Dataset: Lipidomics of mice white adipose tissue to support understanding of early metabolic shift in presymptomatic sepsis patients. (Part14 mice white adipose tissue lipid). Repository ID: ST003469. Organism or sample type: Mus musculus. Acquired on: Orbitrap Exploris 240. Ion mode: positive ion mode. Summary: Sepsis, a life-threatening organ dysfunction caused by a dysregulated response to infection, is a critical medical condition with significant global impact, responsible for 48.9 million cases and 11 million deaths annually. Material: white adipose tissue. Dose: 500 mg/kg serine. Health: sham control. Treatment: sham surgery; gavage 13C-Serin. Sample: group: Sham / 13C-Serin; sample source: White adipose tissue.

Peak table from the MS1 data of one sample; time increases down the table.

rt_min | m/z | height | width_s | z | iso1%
4.15 | 503.107 | 1.7e6 | 4 | - | -
4.15 | 638.271 | 1.6e6 | 4 | 1 | 51
4.15 | 299.062 | 1.5e6 | 4 | 1 | 19
4.15 | 504.108 | 9.6e5 | 4 | 1 | 48
4.15 | 617.153 | 8.5e5 | 5 | 1 | 53
4.15 | 203.086 | 6.4e5 | 5 | - | -
4.15 | 209.102 | 5.3e5 | 4 | - | -
4.15 | 536.165 | 5.0e5 | 4 | - | -
4.15 | 368.425 | 3.8e5 | 55 | - | -
4.15 | 764.167 | 3.7e5 | 5 | - | -
4.15 | 797.929 | 3.6e5 | 6 | - | -
4.15 | 623.235 | 3.5e5 | 4 | - | -
4.15 | 610.239 | 3.3e5 | 5 | 1 | 50
4.16 | 355.070 | 6.9e5 | 8 | 1 | 26
4.17 | 1006.767 | 1.1e6 | 5 | 1 | 70
4.18 | 503.887 | 3.8e6 | 5 | 2 | 78
4.18 | 822.146 | 1.5e6 | 4 | 1 | 81
4.18 | 934.639 | 5.5e5 | 3 | 1 | 72
4.18 | 336.260 | 5.0e5 | 5 | 3 | 70
4.18 | 955.569 | 3.8e5 | 3 | 1 | 60
4.19 | 642.211 | 2.2e6 | 4 | 1 | 58
4.20 | 530.399 | 3.8e5 | 3 | 1 | 41
4.20 | 586.438 | 3.4e5 | 5 | 1 | 41
4.24 | 852.230 | 8.5e5 | 5 | 1 | 77
4.25 | 730.245 | 1.9e6 | 4 | 1 | 62
4.25 | 685.187 | 1.7e6 | 4 | 1 | 60
4.25 | 667.177 | 1.7e6 | 5 | 1 | 62
4.25 | 758.276 | 1.2e6 | 5 | 1 | 74
4.25 | 744.261 | 7.2e5 | 5 | 1 | 61
4.25 | 505.086 | 6.8e5 | 5 | 1 | 42
4.25 | 723.143 | 6.6e5 | 5 | 1 | 69
4.25 | 707.169 | 5.7e5 | 5 | 1 | 58
4.28 | 443.388 | 3.3e5 | 5 | 1 | 32
4.29 | 538.181 | 6.6e5 | 5 | 1 | 48
4.31 | 598.149 | 3.8e5 | 4 | 1 | 56
4.32 | 381.315 | 1.1e6 | 5 | 1 | 38
4.34 | 726.530 | 1.9e6 | 5 | 1 | 45
4.34 | 808.223 | 4.7e5 | 9 | - | -
4.34 | 698.499 | 4.2e5 | 5 | 1 | 48
4.35 | 670.468 | 1.4e6 | 5 | 1 | 45
4.36 | 822.147 | 2.3e6 | 5 | 1 | 72
4.36 | 850.178 | 3.5e5 | 5 | 1 | 81
4.36 | 574.438 | 3.4e5 | 5 | 1 | 42
4.37 | 714.250 | 8.7e5 | 4 | 1 | 63
4.37 | 818.242 | 8.1e5 | 6 | 1 | 77
4.37 | 429.089 | 4.1e5 | 10 | 1 | 42
4.38 | 790.212 | 3.5e6 | 6 | 1 | 75
4.38 | 727.143 | 1.1e6 | 7 | 1 | 74
4.39 | 783.110 | 1.6e6 | 6 | 1 | 72
4.39 | 804.227 | 1.4e6 | 6 | 1 | 72
4.40 | 503.887 | 1.3e6 | 5 | 2 | 66
4.40 | 854.229 | 5.2e5 | 5 | - | -
4.40 | 723.143 | 3.9e5 | 6 | 1 | 55
4.40 | 746.154 | 3.8e5 | 5 | - | -
4.41 | 667.177 | 2.5e6 | 6 | - | -
4.41 | 668.177 | 1.8e6 | 6 | 1 | 66
4.41 | 730.245 | 1.1e6 | 8 | 1 | 71
4.41 | 758.276 | 1.1e6 | 7 | 1 | 72
4.41 | 836.254 | 6.7e5 | 5 | 1 | 67
4.41 | 745.153 | 4.6e5 | 5 | - | -
4.41 | 1006.767 | 4.5e5 | 5 | 1 | 55
4.41 | 707.169 | 4.1e5 | 8 | 1 | 57
4.41 | 747.153 | 3.6e5 | 5 | 1 | 41
4.41 | 809.223 | 3.4e5 | 9 | - | -
4.42 | 780.191 | 1.9e6 | 6 | 1 | 69
4.42 | 496.473 | 6.4e5 | 5 | 1 | 40
4.44 | 535.170 | 6.3e5 | 5 | 1 | 54
4.46 | 445.120 | 4.0e6 | 5 | 1 | 44
4.46 | 355.070 | 1.3e6 | 5 | 1 | 30
4.46 | 972.164 | 9.9e5 | 5 | - | -
4.46 | 974.163 | 9.8e5 | 5 | 1 | 51
4.46 | 239.095 | 8.3e5 | 5 | - | -
4.46 | 221.084 | 7.5e5 | 4 | - | -
4.46 | 439.321 | 3.8e5 | 13 | - | -
4.46 | 573.126 | 3.7e5 | 5 | 1 | 46
4.46 | 354.300 | 3.6e5 | 5 | 2 | 47
4.46 | 735.624 | 3.4e5 | 4 | 1 | 35
4.46 | 1029.226 | 3.3e5 | 9 | 1 | 83
4.47 | 423.326 | 4.2e6 | 6 | - | -
4.47 | 580.228 | 1.7e6 | 5 | 1 | 42
4.47 | 973.165 | 9.8e5 | 5 | - | -
4.47 | 205.122 | 9.4e5 | 6 | 1 | 13
4.47 | 462.290 | 4.9e5 | 5 | 1 | 34
4.48 | 446.316 | 1.8e6 | 5 | 1 | 32
4.48 | 431.068 | 3.6e5 | 5 | 1 | 37
4.49 | 422.399 | 2.3e6 | 5 | 1 | 27
4.51 | 822.482 | 3.0e6 | 5 | 1 | 58
4.51 | 829.584 | 1.8e6 | 5 | 1 | 57
4.51 | 843.602 | 8.0e5 | 4 | 1 | 44
4.51 | 714.249 | 4.4e5 | 5 | 1 | 60
4.51 | 857.615 | 3.7e5 | 3 | 1 | 53
4.53 | 412.305 | 7.7e5 | 5 | 2 | 48
4.54 | 751.619 | 3.2e6 | 4 | 1 | 44
4.54 | 376.313 | 2.8e6 | 5 | 2 | 47
4.54 | 299.062 | 1.8e6 | 5 | 1 | 24
4.54 | 836.201 | 7.1e5 | 4 | 1 | 67
4.54 | 626.180 | 5.4e5 | 5 | 1 | 47
4.54 | 638.180 | 3.9e5 | 3 | - | -
4.54 | 373.081 | 3.6e5 | 5 | - | -
4.55 | 202.078 | 2.8e6 | 5 | 1 | 13
4.55 | 823.604 | 1.9e6 | 5 | 1 | 53
4.55 | 654.210 | 1.3e6 | 4 | 1 | 55
4.55 | 297.082 | 1.2e6 | 5 | 1 | 17
4.55 | 633.092 | 7.2e5 | 4 | 1 | 37
4.55 | 203.086 | 6.8e5 | 4 | - | -
4.55 | 356.071 | 5.2e5 | 3 | - | -
4.59 | 658.439 | 1.3e6 | 5 | 1 | 42
4.59 | 778.210 | 4.2e5 | 5 | 1 | 61
4.60 | 585.349 | 5.6e5 | 5 | 1 | 45
4.61 | 806.242 | 3.6e5 | 7 | 1 | 81
4.62 | 490.233 | 4.6e5 | 4 | 1 | 41
4.63 | 743.174 | 5.4e5 | 6 | 1 | 74
4.70 | 580.228 | 1.3e6 | 2 | - | -
4.73 | 268.978 | 2.3e6 | 5 | - | -
4.73 | 308.025 | 1.6e6 | 6 | - | -
4.74 | 801.159 | 3.6e6 | 6 | - | -
4.74 | 389.112 | 3.4e6 | 5 | 1 | 38
4.74 | 817.259 | 3.3e6 | 6 | - | -
4.74 | 784.186 | 2.9e6 | 4 | 1 | 53
4.74 | 761.210 | 2.0e6 | 5 | - | -
4.74 | 281.051 | 1.8e6 | 5 | - | -
4.74 | 827.243 | 1.1e6 | 5 | - | -
4.75 | 790.248 | 3.8e6 | 6 | 1 | 65
4.75 | 429.089 | 3.7e6 | 5 | - | -
4.75 | 803.244 | 3.6e6 | 6 | - | -
4.75 | 297.083 | 2.8e6 | 4 | - | -
4.75 | 227.022 | 1.4e6 | 6 | - | -
4.76 | 359.028 | 4.2e6 | 5 | - | -
4.76 | 503.107 | 3.8e6 | 4 | - | -
4.76 | 519.139 | 3.1e6 | 5 | 1 | 40
4.76 | 285.010 | 2.8e6 | 5 | - | -
4.76 | 223.063 | 2.6e6 | 5 | - | -
4.76 | 225.043 | 2.1e6 | 6 | - | -
4.76 | 430.089 | 1.9e6 | 4 | - | -
4.76 | 821.236 | 1.7e6 | 6 | - | -
4.76 | 227.448 | 1.5e6 | 6 | - | -
4.77 | 783.185 | 4.3e6 | 6 | - | -
4.81 | 698.498 | 2.0e6 | 4 | 1 | 49
4.81 | 712.514 | 1.2e6 | 4 | - | -
4.82 | 793.247 | 7.6e5 | 3 | - | -
4.82 | 705.212 | 6.6e5 | 13 | - | -
4.82 | 820.239 | 6.4e5 | 8 | - | -
4.83 | 630.193 | 4.0e5 | 33 | - | -
4.84 | 912.197 | 8.3e5 | 5 | 1 | 82
4.84 | 557.152 | 3.8e5 | 4 | - | -
4.85 | 573.126 | 9.0e5 | 5 | - | -
4.85 | 575.124 | 4.1e5 | 3 | - | -
4.86 | 751.619 | 2.7e6 | 5 | 1 | 49
4.86 | 376.313 | 1.7e6 | 5 | 2 | 58
4.86 | 588.454 | 4.3e5 | 5 | 1 | 50
4.90 | 788.196 | 3.5e5 | 4 | 1 | 70
4.91 | 745.154 | 2.8e6 | 5 | - | -
4.91 | 791.212 | 2.3e6 | 5 | 1 | 71
4.91 | 746.154 | 2.2e6 | 5 | 1 | 76
4.91 | 783.109 | 1.6e6 | 5 | 1 | 75
4.91 | 804.226 | 7.4e5 | 5 | 1 | 70
4.91 | 818.240 | 5.4e5 | 6 | 1 | 67
4.91 | 614.469 | 4.6e5 | 6 | 1 | 33
4.93 | 790.211 | 2.8e6 | 6 | - | -
4.93 | 740.603 | 5.1e5 | 13 | 1 | 58
4.94 | 752.546 | 1.2e6 | 5 | 1 | 53
4.95 | 696.483 | 1.1e6 | 5 | 1 | 46
4.95 | 801.161 | 4.1e5 | 6 | - | -
4.95 | 802.163 | 3.4e5 | 5 | 1 | 70
4.96 | 836.199 | 3.4e6 | 5 | 1 | 76
4.97 | 430.653 | 6.0e5 | 6 | 3 | 75
4.98 | 645.476 | 1.2e6 | 6 | 2 | 78
5.00 | 519.139 | 2.6e6 | 5 | 1 | 48
5.00 | 503.108 | 1.3e6 | 5 | 1 | 49
5.00 | 624.254 | 4.1e5 | 5 | - | -
5.04 | 818.241 | 6.4e5 | 5 | - | -
5.04 | 656.190 | 3.5e5 | 5 | 1 | 55
5.05 | 819.240 | 5.5e5 | 5 | - | -
5.07 | 675.544 | 6.2e5 | 7 | 1 | 36
5.07 | 912.197 | 6.0e5 | 5 | 1 | 74
5.08 | 864.232 | 3.6e5 | 12 | - | -
5.09 | 429.373 | 1.3e6 | 5 | 1 | 41
5.09 | 566.213 | 8.2e5 | 5 | 1 | 53
5.09 | 972.164 | 6.8e5 | 9 | 1 | 95
5.09 | 822.146 | 6.6e5 | 5 | 1 | 76
5.09 | 469.365 | 5.2e5 | 5 | 1 | 44
5.11 | 700.253 | 5.2e5 | 5 | 1 | 61
5.13 | 595.137 | 8.6e5 | 5 | 1 | 54
5.13 | 684.455 | 3.6e5 | 5 | 1 | 48
5.16 | 535.170 | 1.4e6 | 5 | 1 | 48
5.16 | 552.197 | 7.3e5 | 6 | 1 | 51
5.17 | 383.331 | 6.8e5 | 5 | 1 | 28
5.17 | 599.365 | 3.8e5 | 9 | 1 | 48
5.18 | 926.249 | 9.8e5 | 6 | 1 | 89
5.18 | 672.454 | 5.5e5 | 13 | 1 | 45
5.22 | 650.470 | 6.0e5 | 7 | 1 | 44
5.24 | 669.155 | 2.3e6 | 5 | 1 | 62
5.24 | 714.214 | 4.0e5 | 5 | 1 | 70
5.26 | 780.553 | 1.5e6 | 7 | 1 | 53
5.27 | 1036.255 | 7.2e5 | 3 | 1 | 84
5.27 | 1026.226 | 5.9e5 | 3 | 1 | 67
5.28 | 745.154 | 8.6e5 | 5 | - | -
5.28 | 788.196 | 5.0e5 | 5 | - | -
5.28 | 789.197 | 4.8e5 | 4 | - | -
5.28 | 776.196 | 4.8e5 | 3 | - | -
